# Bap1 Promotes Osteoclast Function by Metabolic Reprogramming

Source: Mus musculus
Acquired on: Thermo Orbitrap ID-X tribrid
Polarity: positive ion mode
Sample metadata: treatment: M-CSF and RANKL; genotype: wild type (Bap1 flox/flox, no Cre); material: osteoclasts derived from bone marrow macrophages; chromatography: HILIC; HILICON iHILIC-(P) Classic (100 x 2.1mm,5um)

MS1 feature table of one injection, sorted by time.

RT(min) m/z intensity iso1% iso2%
11.53 259.966 1.8e4 - -
11.53 594.845 1.3e4 - -
11.53 151.096 1.1e4 - -
11.53 616.827 8.6e3 - -
11.53 135.067 7.4e3 - -
11.53 111.080 6.8e3 - -
11.53 478.848 6.7e3 - -
11.53 280.902 6.6e3 - -
11.53 100.024 6.3e3 - -
11.53 324.909 5.4e3 - -
11.53 236.950 5.4e3 - -
11.53 154.086 4.8e3 - -
11.53 278.211 4.3e3 - -
11.53 204.138 4.3e3 - -
11.53 478.819 4.2e3 - -
11.53 518.840 4.1e3 - -
11.53 500.830 4.0e3 - -
11.56 128.953 9.8e4 - -
11.56 440.863 2.9e4 - -
11.56 320.895 9.4e3 - -
11.56 638.809 9.0e3 - -
11.56 258.891 8.8e3 - -
11.56 540.822 6.3e3 - -
11.56 269.211 5.7e3 - -
11.56 102.066 4.8e3 - -
11.56 456.837 4.7e3 - -
11.56 155.118 4.6e3 - -
11.56 153.077 4.6e3 - -
11.59 146.980 1.6e5 - -
11.59 136.062 5.5e4 - -
11.59 462.845 2.4e4 - -
11.59 280.873 9.7e3 - -
11.59 342.876 7.0e3 - -
11.59 660.791 6.6e3 - -
11.59 188.070 5.7e3 - -
11.62 146.165 7.3e4 - -
11.62 102.128 5.5e4 - -
11.62 72.081 2.4e4 - -
11.62 484.827 1.1e4 - -
11.62 202.924 9.3e3 - -
